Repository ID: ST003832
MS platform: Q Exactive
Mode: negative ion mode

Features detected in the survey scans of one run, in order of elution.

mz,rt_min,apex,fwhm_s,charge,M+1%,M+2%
389.872,18.65,6.3e4,4,-,-,-
441.105,18.65,5.5e4,6,-,-,-
269.041,18.65,4.6e4,4,-,-,-
123.971,18.67,4.1e5,39,-,-,-
372.894,18.67,1.1e5,16,-,-,-
284.959,18.67,9.6e4,17,-,-,-
85.986,18.67,9.1e4,6,-,-,-
481.858,18.67,5.9e4,9,-,-,-
417.863,18.67,5.9e4,7,-,-,-
322.889,18.67,5.2e4,4,-,-,-
228.843,18.69,2.4e5,6,-,-,-
228.948,18.69,1.3e5,7,-,-,-
574.821,18.69,4.3e4,12,-,-,-
122.932,18.70,1.6e5,12,-,-,-
188.872,18.70,1.6e5,13,-,-,-
294.770,18.70,1.3e5,11,-,-,-
400.657,18.70,1.1e5,9,-,-,-
334.735,18.70,1.1e5,11,-,-,-
138.999,18.70,1.0e5,25,-,-,-
387.880,18.70,8.6e4,5,-,-,-
356.886,18.70,8.5e4,4,-,-,-
272.947,18.70,4.8e4,7,-,-,-
369.387,18.72,1.0e5,9,-,-,-
335.055,18.72,1.1e5,7,-,-,-
295.035,18.72,1.1e5,8,-,-,-
151.958,18.72,1.0e5,10,-,-,-
386.881,18.72,1.0e5,4,-,-,-
401.076,18.72,9.3e4,9,-,-,-
409.386,18.72,8.9e4,6,-,-,-
337.905,18.72,6.7e4,6,-,-,-
400.827,18.72,5.6e4,4,-,-,-
438.866,18.72,4.8e4,20,-,-,-
162.954,18.75,4.5e5,15,-,-,-
229.023,18.75,2.7e5,6,-,-,-
123.004,18.75,1.9e5,19,-,-,-
103.414,18.75,1.5e5,7,-,-,-
790.078,18.75,1.4e5,9,-,-,-
336.890,18.75,1.0e5,3,-,-,-
232.925,18.75,8.6e4,4,-,-,-
246.930,18.75,7.5e4,22,-,-,-
303.903,18.75,6.6e4,10,-,-,-
697.110,18.75,6.2e4,6,3,73,-
441.104,18.75,6.2e4,4,-,-,-
268.806,18.75,5.7e4,4,-,-,-
294.918,18.77,1.8e5,31,-,-,-
266.929,18.77,1.0e5,25,-,-,-
412.887,18.77,5.8e4,10,-,-,-
228.954,18.77,4.3e4,4,-,-,-
162.906,18.80,2.4e5,10,-,-,-
838.398,18.80,1.5e5,12,-,-,-
966.018,18.80,1.5e5,4,-,-,-
139.002,18.80,1.1e5,15,-,-,-
100.959,18.80,9.0e4,19,-,-,-
356.905,18.80,9.0e4,7,-,-,-
154.948,18.80,7.3e4,22,-,-,-
440.614,18.80,4.6e4,8,-,-,-
188.931,18.82,1.7e5,4,-,-,-
754.757,18.82,1.1e5,6,-,-,-
719.100,18.82,4.6e4,10,-,-,-
228.948,18.84,9.3e4,6,-,-,-
825.398,18.84,9.2e4,6,-,-,-
180.959,18.84,8.6e4,19,-,-,-
335.060,18.84,7.2e4,6,-,-,-
401.082,18.84,5.1e4,8,-,-,-
228.897,18.84,5.1e4,6,-,-,-
107.934,18.84,4.6e4,15,-,-,-
417.862,18.84,4.5e4,3,-,-,-
294.767,18.86,4.0e4,10,-,-,-
122.932,18.87,1.0e5,10,-,-,-
182.989,18.87,6.8e4,12,-,-,-
125.900,18.87,4.7e4,7,-,-,-
163.015,18.89,1.7e5,7,-,-,-
944.029,18.89,7.9e4,7,-,-,-
803.075,18.89,7.2e4,7,-,-,-
228.837,18.89,6.9e4,3,-,-,-
478.858,18.89,6.7e4,18,-,-,-
601.806,18.89,4.6e4,5,-,-,-
334.731,18.89,4.1e4,7,-,-,-
122.973,18.92,1.4e5,10,-,-,-
101.013,18.92,6.7e4,16,-,-,-
885.699,18.92,6.2e4,7,-,-,-
140.966,18.92,5.1e4,24,-,-,-
169.099,18.92,5.0e4,10,-,-,-
222.915,18.92,4.9e4,4,-,-,-
200.958,18.94,9.4e4,12,-,-,-
830.054,18.94,8.8e4,6,-,-,-
794.735,18.94,7.7e4,6,-,-,-
865.378,18.94,7.1e4,6,-,-,-
123.902,18.94,7.0e4,46,-,-,-
878.714,18.94,6.9e4,12,-,-,-
843.389,18.94,6.7e4,7,-,-,-
122.964,18.94,6.6e4,9,-,-,-
905.697,18.94,5.8e4,10,-,-,-
103.028,18.94,5.0e4,7,-,-,-
674.273,18.94,4.2e4,9,2,86,-
900.699,18.94,4.0e4,6,-,-,-
408.856,18.97,3.4e5,12,1,11,-
116.960,18.97,3.3e5,6,-,-,-
375.870,18.97,3.0e5,11,1,11,-
673.771,18.97,2.2e5,7,1,17,-
620.787,18.97,1.8e5,8,1,18,-
726.752,18.97,1.7e5,10,-,-,-
779.736,18.97,1.1e5,9,-,-,-
799.732,18.97,1.1e5,10,-,-,-
587.799,18.97,8.8e4,8,-,-,-
808.065,18.97,8.3e4,7,-,-,-
852.717,18.97,8.2e4,9,-,-,-
938.680,18.97,6.6e4,7,-,-,-
958.680,18.97,5.9e4,7,-,-,-
724.090,18.97,5.8e4,6,-,-,-
688.769,18.97,5.2e4,4,-,-,-
195.906,18.97,4.5e4,14,-,-,-
432.874,18.97,4.0e4,11,-,-,-
693.767,18.99,1.5e5,8,1,19,-
640.783,18.99,1.3e5,8,1,22,-
355.874,18.99,3.6e5,9,-,-,-
522.807,18.99,3.1e5,11,-,-,-
840.707,18.99,2.4e5,9,-,-,-
946.672,18.99,1.6e5,8,-,-,-
746.748,18.99,1.6e5,10,-,-,-
567.803,18.99,1.2e5,8,-,-,-
832.716,18.99,1.1e5,9,-,-,-
787.723,18.99,1.1e5,8,-,-,-
807.719,18.99,7.9e4,6,-,-,-
759.413,18.99,7.4e4,8,-,-,-
668.766,18.99,6.7e4,9,-,-,-
342.884,18.99,5.2e4,15,-,-,-
188.873,18.99,4.2e4,8,-,-,-
628.774,19.02,2.9e5,10,1,14,-
734.739,19.02,2.6e5,8,1,13,-
562.801,19.02,1.9e5,11,-,-,-
681.758,19.02,1.2e5,5,1,41,-
701.753,19.02,1.0e5,8,-,-,-
754.738,19.02,9.0e4,8,-,-,-
461.838,19.02,7.2e4,9,-,-,-
815.705,19.02,5.7e4,6,-,-,-
694.268,19.02,4.0e4,9,-,-,-
456.835,19.04,5.0e5,12,1,6,-
595.786,19.04,7.5e4,6,-,-,-
575.790,19.04,5.9e4,7,-,-,-
648.770,19.04,9.1e4,9,1,41,-
962.647,19.04,8.3e4,6,-,-,-
284.899,19.04,8.2e4,12,-,-,-
383.857,19.04,8.1e4,8,-,-,-
689.745,19.04,8.1e4,6,1,31,-
656.757,19.04,6.9e4,5,1,33,-
469.825,19.04,6.6e4,6,-,-,-
762.725,19.04,5.2e4,6,-,-,-
603.773,19.06,5.9e4,5,1,36,-
697.732,19.06,5.7e4,6,1,51,-
326.910,19.06,5.2e4,11,-,-,-
856.681,19.07,1.5e5,8,-,-,-
363.861,19.07,1.3e5,8,1,13,-
750.715,19.07,1.1e5,8,-,-,-
117.929,19.07,9.6e4,21,-,-,-
288.896,19.07,8.9e4,12,-,-,-
636.761,19.07,8.8e4,6,-,-,-
872.656,19.07,7.4e4,8,-,-,-
978.619,19.07,5.7e4,6,-,-,-
758.701,19.07,5.0e4,6,-,-,-
583.777,19.07,5.0e4,6,-,-,-
684.742,19.07,4.7e4,6,-,-,-
664.744,19.07,4.4e4,6,1,46,-
392.882,19.07,4.4e4,11,-,-,-
611.762,19.07,4.3e4,7,1,54,-
391.844,19.07,4.1e4,8,1,35,-
432.817,19.09,5.7e5,8,-,-,-
472.809,19.09,2.8e5,9,1,8,16
538.780,19.09,1.9e5,8,-,-,-
644.748,19.09,1.7e5,6,1,18,11
424.830,19.09,1.6e5,6,1,28,-
660.722,19.09,1.1e5,7,1,24,18
578.775,19.09,1.1e5,9,-,-,-
434.815,19.09,7.3e4,8,-,-,-
286.917,19.09,6.7e4,11,-,-,-
619.749,19.09,4.4e4,6,-,-,-
477.812,19.09,4.4e4,6,-,-,-
672.730,19.09,4.3e4,6,1,58,-
366.845,19.09,6.0e5,10,-,-,-
766.689,19.09,1.0e5,8,-,-,-
594.748,19.09,7.9e4,9,-,-,-
371.848,19.09,7.2e4,8,-,-,-
599.751,19.09,6.0e4,3,1,24,-
652.735,19.09,5.7e4,5,1,50,-
328.850,19.12,1.4e5,12,-,-,-
368.843,19.12,9.6e4,10,-,-,-
782.663,19.12,8.8e4,6,-,-,-
904.601,19.12,5.9e4,6,-,-,-
493.786,19.12,5.2e4,6,-,-,-
615.727,19.12,4.7e4,5,1,42,-
433.818,19.12,4.6e4,7,-,-,-
676.698,19.14,9.0e4,7,1,46,27
501.772,19.14,4.1e4,6,1,47,-
488.783,19.15,1.9e5,9,1,6,23
140.940,19.15,1.9e5,22,-,-,-
554.756,19.15,1.6e5,8,-,-,-
570.730,19.15,1.5e5,9,-,-,-
304.870,19.15,1.1e5,12,-,-,-
200.942,19.15,9.7e4,20,-,-,-
798.636,19.15,7.6e4,6,-,-,-
